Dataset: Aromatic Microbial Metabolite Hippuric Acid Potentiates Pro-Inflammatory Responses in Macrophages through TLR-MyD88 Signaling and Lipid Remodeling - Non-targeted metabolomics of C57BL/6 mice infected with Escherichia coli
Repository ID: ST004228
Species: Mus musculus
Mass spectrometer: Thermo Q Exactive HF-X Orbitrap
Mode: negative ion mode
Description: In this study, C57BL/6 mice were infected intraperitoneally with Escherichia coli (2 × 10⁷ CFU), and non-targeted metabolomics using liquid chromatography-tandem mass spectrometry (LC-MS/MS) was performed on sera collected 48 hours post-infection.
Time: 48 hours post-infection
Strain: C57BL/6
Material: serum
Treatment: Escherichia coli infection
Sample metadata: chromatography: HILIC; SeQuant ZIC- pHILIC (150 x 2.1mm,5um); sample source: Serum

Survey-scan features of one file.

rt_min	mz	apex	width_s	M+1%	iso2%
7.65	213.0769	2.5e5	13	-	-
7.65	262.0137	2.3e5	13	-	-
7.67	168.0180	3.1e6	7	4	-
7.69	124.0152	1.2e6	11	4	-
7.69	359.0986	6.7e5	9	20	-
7.69	83.7641	3.1e5	16	-	-
7.71	121.0294	1.9e6	6	-	-
7.71	95.9801	1.1e6	30	-	-
7.71	187.1088	6.5e5	10	-	-
7.71	166.0134	4.5e5	17	-	-
7.71	83.7633	3.8e5	16	-	-
7.71	167.0327	3.1e5	9	-	-
7.71	408.0800	2.7e5	13	-	-
7.71	167.0114	2.2e5	12	-	-
7.73	168.0181	2.7e6	7	-	-
7.73	240.0515	2.7e6	18	13	-
7.73	143.1077	2.4e6	19	-	-
7.73	245.1143	9.6e5	10	9	-
7.73	174.9566	7.6e5	6	-	-
7.73	185.0125	5.5e5	9	-	-
7.73	377.0588	4.0e5	20	14	-
7.75	101.0243	1.2e6	10	5	-
7.75	73.0295	8.1e5	67	-	-
7.75	178.0510	2.1e5	21	-	-
7.75	167.0397	2.0e5	7	-	-
7.77	231.1548	2.3e6	10	7	-
7.77	75.0087	1.1e6	8	-	-
7.77	248.0599	6.0e5	11	13	-
7.77	335.0540	4.8e5	6	-	-
7.79	222.0983	2.2e6	10	10	-
7.79	171.1390	1.1e6	197	-	-
7.79	87.0087	1.1e6	8	-	-
7.79	359.0483	9.1e5	21	-	-
7.80	135.0299	3.4e6	8	-	-
7.80	121.0294	1.9e6	9	-	-
7.80	76.9700	1.3e6	13	-	-
7.80	123.9020	3.1e5	62	-	-
7.80	160.0980	2.9e5	12	-	-
7.80	246.0573	2.0e5	13	-	-
7.82	208.9346	1.6e6	11	-	-
7.82	245.0432	1.5e6	10	7	-
7.82	350.2284	2.4e5	7	-	-
7.82	341.1719	2.1e5	8	-	-
7.84	101.0607	1.5e6	6	6	-
7.86	191.0198	2.0e6	13	-	-
7.86	147.0298	1.4e6	13	-	-
7.86	416.1425	7.4e5	16	16	-
7.86	203.1038	6.0e5	33	-	-
7.86	228.0878	5.4e5	24	-	-
7.86	391.1548	5.0e5	10	16	30
7.86	158.1186	4.2e5	10	-	-
7.86	220.1191	3.9e5	10	-	-
7.86	236.0776	3.7e5	9	-	-
7.86	145.0142	3.6e5	78	-	-
7.86	272.0544	3.6e5	8	-	-
7.86	354.0319	3.2e5	7	-	-
7.86	189.0905	2.6e5	11	-	-
7.86	202.0486	2.3e5	9	-	-
7.86	163.0400	2.1e5	11	-	-
7.86	383.1227	2.1e5	8	-	-
7.88	129.0193	1.2e6	27	-	-
7.88	87.0451	1.1e6	31	5	-
7.88	87.0087	1.1e6	8	-	-
7.88	193.0134	6.4e5	7	-	-
7.88	195.0106	2.2e5	7	-	-
7.90	158.0399	1.2e6	6	-	-
7.90	338.1109	3.4e5	9	-	-
7.92	97.0043	1.4e6	6	-	-
7.92	96.9773	6.7e5	10	-	-
7.94	75.0087	1.2e6	9	-	-
7.94	360.0928	5.6e5	9	13	-
7.94	158.0336	5.2e5	11	-	-
7.94	325.0651	2.7e5	10	-	-
7.94	370.1200	2.0e5	11	-	-
7.95	114.0308	2.4e6	11	3	18
7.95	363.0796	2.3e6	10	11	-
7.95	121.0294	1.9e6	11	-	-
7.95	101.0607	1.6e6	7	-	-
7.95	174.9566	1.3e6	26	-	-
7.95	171.0662	3.7e5	28	13	-
7.95	347.0471	3.0e5	11	-	-
7.95	221.0452	2.9e5	9	-	-
7.95	345.0398	2.5e5	14	-	-
7.95	260.1140	2.3e5	12	-	-
7.95	378.9991	2.0e5	10	-	-
7.99	353.0952	3.2e5	9	-	-
7.99	205.1597	2.2e5	81	-	-
8.01	399.0953	3.7e6	8	11	3
8.01	337.0628	2.6e6	10	8	-
8.01	377.0022	2.5e6	16	7	3
8.01	299.0248	2.5e6	16	-	-
8.01	315.0809	1.8e6	10	-	-
8.01	368.1246	1.6e6	12	13	-
8.01	398.0989	8.3e5	8	13	50
8.01	376.0058	5.9e5	15	-	-
8.01	391.1097	4.7e5	8	-	-
8.01	177.0404	4.0e5	9	-	-
8.01	375.0770	2.9e5	8	-	-
8.01	206.0491	2.7e5	11	-	-
8.01	321.0827	2.2e5	20	-	-
8.01	179.0186	2.1e5	19	-	-
8.01	353.0367	2.0e5	10	-	-
8.03	138.0196	3.1e6	24	-	-
8.03	385.1162	2.4e6	8	12	-
8.03	101.0607	1.5e6	20	-	-
8.03	395.0127	8.0e5	16	10	-
8.03	298.0284	6.2e5	15	-	-
8.03	384.1197	5.0e5	9	-	-
8.03	454.9797	4.5e5	15	22	-
8.03	548.1512	3.9e5	11	12	-
8.03	285.0456	2.9e5	9	-	-
8.03	369.0163	2.9e5	15	-	-
8.03	394.0164	2.1e5	16	-	-
8.05	87.0087	9.0e5	8	-	-
8.05	363.0230	8.1e5	10	8	7
8.05	376.1364	2.4e5	9	-	-
8.07	181.0718	3.7e6	11	7	1
8.07	180.0666	1.5e6	7	-	-
8.07	75.0087	1.1e6	8	-	-
8.07	259.1187	2.3e5	14	-	-
8.07	332.1253	2.1e5	9	-	-
8.07	362.0266	2.0e5	11	-	-
8.09	102.0560	3.7e6	11	3	-
8.09	195.0547	9.7e5	15	-	-
8.09	195.0572	4.2e5	15	-	-
8.09	124.0403	3.3e5	78	-	-
8.09	307.0937	2.3e5	9	-	-
8.09	207.0510	2.3e5	12	-	-
8.09	369.0847	2.1e5	9	-	-
8.10	173.0931	1.9e6	9	7	-
8.10	182.0320	9.9e5	11	-	-
8.10	208.9345	8.5e5	5	-	-
8.10	217.0484	5.1e5	5	-	-
8.10	210.9315	2.8e5	5	-	-
8.10	213.0769	2.4e5	12	-	-
8.14	346.9914	3.3e5	15	-	-
8.14	169.0869	3.2e5	23	-	-
8.16	96.9773	6.7e5	9	-	-
8.16	211.0013	5.2e5	9	-	-
8.16	269.0143	3.5e5	14	-	-
8.16	258.9211	3.0e5	35	-	-
8.16	365.0020	2.4e5	12	-	-
8.16	287.0166	2.1e5	15	-	-
8.18	290.0883	7.4e5	11	12	-
8.18	966.3525	2.7e5	14	-	-
8.20	93.0346	3.8e6	6	-	-
8.20	95.9801	1.0e6	16	-	-
8.20	966.7972	2.8e5	13	-	-
8.20	966.9089	2.1e5	13	-	-
8.22	91.0221	2.4e6	14	-	-
8.22	96.9774	6.6e5	107	-	-
8.22	206.0492	2.5e5	10	-	-
8.22	967.0195	2.3e5	5	-	-
8.24	84.0091	2.5e6	46	4	-
8.24	159.0662	1.2e6	6	9	-
8.24	167.0574	3.9e5	47	-	-
8.24	216.0877	2.3e5	13	-	-
8.26	172.9579	2.4e6	16	-	-
8.26	966.4637	4.2e5	8	-	-
8.26	869.9168	2.3e5	13	-	-
8.27	966.6864	3.5e5	13	-	-
8.27	966.5749	3.4e5	11	-	-
8.27	232.0827	2.9e5	15	-	-
8.27	198.9543	2.1e5	43	-	-
8.29	275.0232	2.3e6	5	-	-
8.29	159.0663	1.6e6	7	7	-
8.29	154.9473	4.1e5	20	-	-
8.29	232.9247	3.0e5	20	-	-
8.29	173.9574	2.2e5	22	-	-
8.31	93.0346	3.9e6	20	-	-
8.31	138.0196	2.9e6	14	-	-
8.31	336.8985	4.9e5	34	26	-
8.33	172.9579	2.6e6	10	-	-
8.33	113.0244	8.8e5	6	-	-
8.35	117.0193	7.9e5	38	-	-
8.35	437.0234	2.0e5	14	-	-
8.37	124.0073	3.5e6	3	-	-
8.37	147.0298	2.3e6	31	5	-
8.37	267.0723	1.9e6	10	9	-
8.37	71.0138	7.7e5	6	-	-
8.37	503.2113	6.6e5	9	21	-
8.37	346.0559	5.3e5	10	15	-
8.39	416.1791	3.4e6	9	17	2
8.39	157.1233	2.3e6	26	-	-
8.39	361.0074	1.7e6	9	9	6
8.39	174.9567	1.4e6	32	-	-
8.39	245.0126	5.3e5	11	12	-
8.39	310.1022	5.1e5	7	-	-
8.39	360.0111	4.1e5	9	-	-
8.39	438.9847	3.4e5	8	-	-
8.39	243.0180	3.3e5	9	-	-
8.39	183.0159	3.1e5	14	-	-
8.39	264.0548	2.1e5	14	-	-
8.41	116.9285	2.4e6	14	-	-
8.41	87.0087	1.6e6	22	-	-
8.41	237.0617	1.4e6	10	9	-
8.41	283.0299	7.0e5	8	-	-
8.41	137.0079	5.0e5	10	-	-
8.41	272.8834	3.6e5	11	-	-
8.41	111.0087	2.8e5	17	-	-
8.41	141.0169	2.2e5	10	-	-
8.43	194.9059	2.8e6	12	-	-
8.43	191.0198	2.7e6	24	-	-
8.43	89.0244	2.2e6	34	-	-
8.43	129.0193	1.8e6	32	5	-
8.43	79.9573	8.8e5	3	-	-
8.43	273.0077	6.8e5	10	11	-
8.43	242.0519	5.4e5	14	-	-
8.43	209.0303	4.5e5	17	-	-
8.43	359.1198	4.3e5	8	14	-
8.43	425.1112	4.2e5	12	18	-
8.43	195.9058	3.6e5	11	-	-
8.43	143.5564	2.8e5	9	-	-
8.43	117.9287	2.2e5	16	-	-
8.43	263.0708	2.1e5	8	-	-
8.43	427.1265	2.1e5	11	-	-
8.45	147.0299	2.3e6	8	-	-
8.45	215.0329	2.2e6	10	7	30
8.45	179.0562	1.8e6	8	-	-
8.45	193.0354	1.4e6	9	8	-
8.45	297.9727	1.2e6	8	-	-
8.45	413.1352	5.5e5	7	12	-
8.45	278.9815	4.4e5	11	-	-
8.45	375.9501	3.0e5	8	-	-
8.45	231.0875	2.7e5	10	-	-
8.45	274.1774	2.5e5	10	-	-
8.45	205.0353	2.4e5	11	-	-
8.45	382.0483	2.2e5	8	-	-
8.45	260.0711	2.1e5	9	-	-
8.46	335.0954	9.7e5	16	10	10
8.46	262.0569	3.4e5	10	-	-
8.46	364.0923	2.9e5	9	-	-
8.46	206.0105	2.7e5	6	-	-
8.46	486.0222	2.4e5	8	-	-
8.48	271.0042	3.0e6	7	3	7
8.48	124.0180	2.7e5	6	-	-
8.50	239.1151	4.2e6	11	10	-
8.50	116.9285	2.5e6	9	-	-
8.50	87.0451	1.2e6	33	-	-
8.50	126.0113	1.1e6	5	-	-
8.50	143.0713	3.5e5	16	-	-
8.50	233.1032	2.8e5	16	-	-
8.50	521.0338	2.6e5	7	-	-
8.52	383.1005	3.3e6	22	-	-
8.52	157.1233	2.3e6	22	-	-
8.52	124.0040	2.2e6	8	-	-
8.52	89.0244	2.1e6	13	-	-
8.52	123.9959	7.5e5	4	-	-
8.52	187.0612	3.8e5	13	-	-
8.52	364.1300	2.5e5	8	-	-
8.52	298.0284	2.2e5	17	-	-
8.54	101.0608	1.5e6	21	-	-
8.54	118.0510	8.5e5	10	-	-
8.54	166.9937	6.0e5	548	-	-
8.54	399.0953	2.5e5	9	-	-
8.54	253.0566	2.0e5	15	-	-
8.56	123.0616	7.9e5	13	-	-
8.56	382.1041	7.4e5	22	-	-
8.58	93.0346	4.0e6	10	-	-
8.58	111.9471	1.8e6	13	-	-
8.58	76.9700	1.1e6	21	-	-
8.58	749.0823	8.7e5	12	21	22
8.58	874.0977	7.2e5	12	44	42
8.58	81.9531	6.0e5	8	-	-
8.59	138.0196	3.1e6	24	-	-
8.59	499.0520	2.5e6	12	8	15
8.59	624.0670	1.1e6	13	17	27
8.59	384.1037	4.1e5	22	-	-
8.59	189.0881	3.0e5	9	-	-
8.59	936.6046	2.7e5	7	76	-
8.59	374.0368	2.1e5	11	-	-
8.61	125.0066	3.8e6	12	-	-
8.61	320.0657	4.5e5	13	-	-
8.61	196.0286	2.0e5	6	-	-
8.63	125.0043	1.5e6	13	-	-
8.63	124.4104	4.7e5	10	-	-
8.63	123.6062	4.6e5	10	-	-
8.63	106.9808	4.3e5	11	-	-
8.63	163.9999	2.9e5	15	-	-
8.63	250.0214	2.7e5	10	-	-
8.63	812.5890	2.0e5	8	-	-
8.65	84.0091	2.4e6	9	-	-
8.65	381.1104	8.1e5	11	-	-
8.65	188.0565	4.5e5	13	-	-
8.67	318.0960	1.2e6	10	8	-
8.67	256.0957	7.9e5	8	-	-
8.67	189.0769	5.7e5	15	-	-
8.67	197.0220	5.1e5	10	-	-
8.67	305.0743	4.9e5	21	-	-
8.67	98.9668	4.8e5	96	-	-
8.69	89.0244	2.5e6	7	-	-
8.69	143.1077	2.5e6	61	-	-
8.69	121.0296	2.0e6	12	-	-
8.69	202.0721	1.8e6	3	-	-
8.69	171.0064	1.3e6	10	-	-
8.69	95.9801	9.6e5	35	-	-
8.69	80.9652	3.4e5	30	-	-
8.69	226.0487	2.1e5	9	-	-
8.69	261.1496	2.0e5	27	-	-
8.71	191.0197	2.0e6	9	-	-
8.71	246.0984	1.3e6	9	11	-
8.71	245.0126	2.9e5	9	-	-
8.73	71.0138	1.1e6	21	-	-
8.73	314.0777	4.5e5	7	-	-
8.73	505.1069	2.2e5	6	-	-
8.73	630.1221	2.1e5	4	-	-
8.74	113.0244	2.4e6	25	4	-
8.74	91.0220	2.3e6	4	-	-
8.74	143.0349	6.5e5	37	-	-
8.74	306.0667	2.9e5	20	-	-
8.74	294.0226	2.9e5	9	-	-
8.74	478.1111	2.4e5	7	-	-
8.74	195.0563	2.1e5	10	-	-
8.76	353.0961	2.4e6	8	13	8
8.76	179.0561	2.1e6	22	7	-
8.76	124.0119	5.4e5	17	-	-
8.76	119.0350	4.6e5	31	-	-
8.76	88.0382	2.3e5	3	-	-
8.76	359.1197	2.3e5	10	-	-
8.76	511.1614	2.3e5	7	-	-
8.76	547.1693	2.0e5	10	-	-
8.78	101.0607	1.5e6	28	-	-
8.78	169.0077	5.5e5	9	-	-
8.78	204.0336	3.4e5	8	-	-
8.78	457.1701	3.1e5	7	-	-
8.80	147.0298	3.4e6	7	-	-
8.80	79.9574	3.1e6	7	-	-
8.80	98.0069	2.7e6	8	-	-
8.80	112.0516	1.6e6	6	4	-
8.80	366.1091	1.6e6	8	15	48
8.80	174.9567	1.2e6	4	-	-
8.80	71.0138	1.1e6	7	-	-
8.80	232.0827	6.2e5	9	15	-
8.80	277.0589	6.2e5	13	-	-
8.80	145.0142	2.8e5	22	-	-
8.80	130.0512	2.7e5	11	-	-
8.80	130.0586	2.5e5	7	-	-
8.80	386.1466	2.4e5	8	-	-
8.82	310.1257	2.8e6	9	11	-
8.82	161.0455	1.2e6	31	-	-
8.82	267.0722	1.0e6	10	12	-
8.82	359.1510	8.6e5	8	16	-
8.82	215.0329	8.2e5	11	-	-
8.82	299.0248	7.7e5	15	7	-
8.82	175.0611	5.3e5	10	-	-
8.82	131.0348	4.9e5	24	-	-
8.82	779.3563	2.0e5	8	-	-
8.84	131.0654	2.6e6	9	10	-
8.84	261.1317	1.6e6	8	8	-
8.84	131.0591	5.6e5	9	-	-
8.84	309.1096	3.0e5	9	32	-
8.84	96.0203	2.4e5	9	-	-
8.84	490.2206	2.3e5	7	-	-
8.84	89.0374	2.3e5	10	-	-
8.86	112.0516	1.8e6	7	4	-
8.86	121.0295	1.7e6	13	-	-
8.86	283.0299	7.3e5	10	-	-
8.86	92.0475	5.2e5	10	-	-
8.86	392.2015	5.0e5	9	11	-
8.86	259.0571	3.4e5	11	14	-
8.86	654.3414	2.1e5	8	-	-
8.87	129.0193	3.2e6	7	-	-
8.87	145.0506	1.8e6	6	-	-
8.87	360.0110	2.7e5	11	-	-
8.87	207.0299	2.3e5	11	-	-
8.89	91.0221	2.4e6	3	-	-
8.89	361.0074	1.3e6	11	6	7
8.89	143.0713	4.8e5	11	-	-
8.89	288.0760	3.3e5	6	-	-
8.91	93.0346	4.1e6	42	-	-
8.91	283.1137	2.4e6	9	7	-
8.91	157.1233	2.3e6	16	-	-
8.91	187.0612	1.9e6	8	10	-
8.91	76.9700	1.0e6	12	-	-
8.93	172.9578	1.1e6	10	-	-
8.93	89.0437	8.9e5	6	-	-
8.93	341.1501	5.4e5	13	12	-
8.93	108.0124	4.9e5	8	-	-
8.93	255.9814	4.0e5	16	-	-
8.93	187.1088	2.9e5	9	-	-
8.93	337.0778	2.7e5	11	-	-
8.93	154.9473	2.0e5	10	-	-
8.95	145.0618	4.0e6	3	-	-
8.95	145.0508	2.6e6	8	6	-
8.95	175.0248	2.1e6	17	-	-
8.95	174.9566	1.6e6	10	-	-
8.95	209.0303	1.2e6	29	-	-
8.95	152.0441	4.1e5	15	-	-
8.95	110.9852	3.7e5	8	-	-
8.95	340.0100	2.9e5	12	-	-
8.95	332.9590	2.6e5	11	-	-
8.97	99.0451	5.6e5	12	-	-
8.99	138.0196	2.9e6	10	-	-
8.99	298.1133	3.2e5	7	-	-
9.01	286.0603	1.2e6	11	8	-
9.01	166.0179	3.3e5	9	-	-
9.02	87.0088	2.9e6	20	-	-
9.02	87.0451	1.2e6	20	-	-
9.02	449.1086	5.2e5	8	16	-
9.02	157.0505	3.2e5	12	-	-
